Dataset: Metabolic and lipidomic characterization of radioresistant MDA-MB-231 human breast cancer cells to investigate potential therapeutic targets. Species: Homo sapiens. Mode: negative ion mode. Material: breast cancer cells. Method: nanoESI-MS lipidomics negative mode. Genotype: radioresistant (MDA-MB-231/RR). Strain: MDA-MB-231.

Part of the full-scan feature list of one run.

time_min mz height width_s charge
1.21 806.3 5.8e3 14 -
1.21 719.5 4.8e3 5 -
1.21 775.7 4.2e3 1 -
1.21 1062.7 4.2e3 16 1
1.21 1065.2 4.0e3 3 -
1.21 1067.8 4.0e3 7 -
1.21 833.9 3.9e3 2 -
1.21 833.0 3.9e3 4 -
1.21 762.2 3.7e3 3 -
1.21 614.7 3.6e3 4 -
1.21 511.4 3.4e3 3 -
1.21 1012.5 3.3e3 10 -
1.21 742.5 3.3e3 6 -
1.21 1061.6 3.1e3 9 -
1.22 583.0 7.4e3 6 -
1.22 558.8 7.0e3 4 -
1.22 580.0 5.5e3 3 -
1.22 640.2 4.5e3 11 -
1.22 864.6 3.6e3 4 -
1.22 722.5 3.4e3 3 -
1.22 568.2 6.6e3 5 -
1.22 750.6 4.7e3 7 -
1.22 538.5 4.4e3 4 -
1.22 805.2 3.8e3 4 -
1.22 745.6 3.7e3 9 -
1.22 551.4 3.2e3 2 -
1.22 642.0 3.1e3 3 -
1.22 510.1 3.1e3 4 -
1.22 608.2 7.5e3 16 -
1.22 590.1 6.3e3 3 1
1.22 809.1 5.3e3 6 -
1.22 1065.9 4.8e3 7 -
1.22 579.2 4.5e3 12 -
1.22 599.7 4.1e3 3 -
1.22 1041.3 4.0e3 3 1
1.22 639.4 3.3e3 6 -
1.22 622.5 3.2e3 2 -
1.22 619.1 3.1e3 3 -
1.22 883.5 4.9e3 3 -
1.22 1066.6 4.7e3 4 -
